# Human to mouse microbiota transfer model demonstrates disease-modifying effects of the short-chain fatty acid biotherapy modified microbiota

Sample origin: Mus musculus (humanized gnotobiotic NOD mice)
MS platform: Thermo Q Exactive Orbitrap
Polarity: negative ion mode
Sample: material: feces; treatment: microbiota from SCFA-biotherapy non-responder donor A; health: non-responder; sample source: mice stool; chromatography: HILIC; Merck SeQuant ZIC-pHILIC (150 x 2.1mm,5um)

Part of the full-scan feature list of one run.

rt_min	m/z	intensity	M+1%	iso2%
7.91	218.0128	6.5e5	-	-
7.91	163.0400	3.4e5	-	-
7.93	211.0723	1.4e6	-	-
7.93	165.0327	1.3e6	-	-
7.93	347.1457	4.5e5	-	-
7.93	318.1672	4.2e5	-	-
7.93	228.0338	3.9e5	-	-
7.93	312.1572	3.4e5	-	-
7.93	325.1409	3.1e5	-	-
7.95	165.0444	8.9e5	-	-
7.95	397.1719	7.3e5	-	-
7.95	554.1399	6.4e5	-	-
7.95	151.0071	5.7e5	-	-
7.95	335.0785	3.4e5	-	-
7.95	370.1138	3.4e5	-	-
7.95	301.1066	3.4e5	-	-
7.95	251.1144	2.6e5	-	-
7.96	169.0981	3.6e5	-	-
7.96	255.0990	3.3e5	-	-
7.96	317.1367	3.1e5	-	-
7.96	739.4957	2.7e5	-	-
7.96	185.0817	2.6e5	-	-
7.98	181.0176	2.1e6	-	-
7.98	240.0604	9.5e5	-	-
7.98	253.1082	6.4e5	-	-
7.98	173.0819	6.3e5	-	-
7.98	384.1297	4.6e5	-	-
7.98	139.0036	4.5e5	-	-
7.98	377.2178	4.3e5	-	-
7.98	173.0930	3.9e5	-	-
7.98	307.1028	3.5e5	-	-
7.98	196.0716	3.4e5	-	-
7.99	187.1087	2.2e6	-	-
7.99	219.0879	6.7e5	-	-
7.99	324.1271	3.7e5	-	-
7.99	281.0335	3.6e5	-	-
7.99	262.0842	3.6e5	-	-
7.99	514.3260	3.4e5	-	-
8.01	226.0914	1.2e6	-	-
8.01	190.0330	9.5e5	-	-
8.01	462.1114	5.6e5	-	-
8.01	85.0293	2.9e5	-	-
8.01	358.1500	2.7e5	-	-
8.01	240.0497	2.3e5	-	-
8.02	238.0355	1.8e6	-	-
8.02	125.8998	7.3e5	-	-
8.02	282.2520	5.6e5	-	-
8.02	200.0648	3.2e5	-	-
8.02	398.1712	3.2e5	-	-
8.02	246.0437	3.1e5	-	-
8.04	212.0329	1.6e6	-	-
8.04	266.0894	1.5e6	-	-
8.04	183.0298	1.1e6	-	-
8.04	190.0178	7.5e5	-	-
8.04	174.0973	4.4e5	-	-
8.04	231.0768	4.2e5	-	-
8.04	265.0712	3.9e5	-	-
8.04	326.0884	3.8e5	-	-
8.04	287.0397	2.8e5	-	-
8.04	371.2183	2.3e5	-	-
8.05	323.1242	2.3e6	-	-
8.05	229.0908	5.7e5	-	-
8.05	280.0947	4.5e5	-	-
8.05	393.1872	4.5e5	-	-
8.05	329.1828	4.3e5	-	-
8.05	218.1227	3.8e5	-	-
8.05	116.0504	3.2e5	-	-
8.07	144.0453	1.4e6	-	-
8.07	272.0769	1.2e6	-	-
8.07	177.0405	7.7e5	-	-
8.07	152.9863	7.6e5	-	-
8.07	193.0982	6.0e5	-	-
8.07	220.0620	4.4e5	-	-
8.07	131.0375	3.5e5	-	-
8.07	240.0986	2.6e5	-	-
8.08	230.0756	2.3e6	-	-
8.08	258.1455	1.4e6	-	-
8.08	633.2938	8.6e5	64	-
8.08	221.0125	6.9e5	-	-
8.08	403.1241	6.2e5	-	-
8.08	318.1508	6.2e5	-	-
8.08	637.3077	4.7e5	-	-
8.08	333.0981	3.9e5	-	-
8.08	263.0230	3.5e5	-	-
8.08	291.1092	3.5e5	-	-
8.08	337.1399	3.3e5	-	-
8.08	433.1605	2.6e5	-	-
8.10	130.0872	8.5e5	-	-
8.10	226.1084	4.3e5	-	-
8.10	421.1594	4.3e5	-	-
8.10	205.0352	3.3e5	-	-
8.10	99.0198	2.8e5	-	-
8.11	251.0230	7.0e5	-	-
8.11	207.0504	3.4e5	-	-
8.11	332.0445	3.2e5	-	-
8.11	178.0509	3.2e5	-	-
8.11	233.1395	2.3e5	-	-
8.13	175.0247	2.1e6	-	-
8.13	675.3891	1.3e6	40	-
8.13	207.0388	1.2e6	-	-
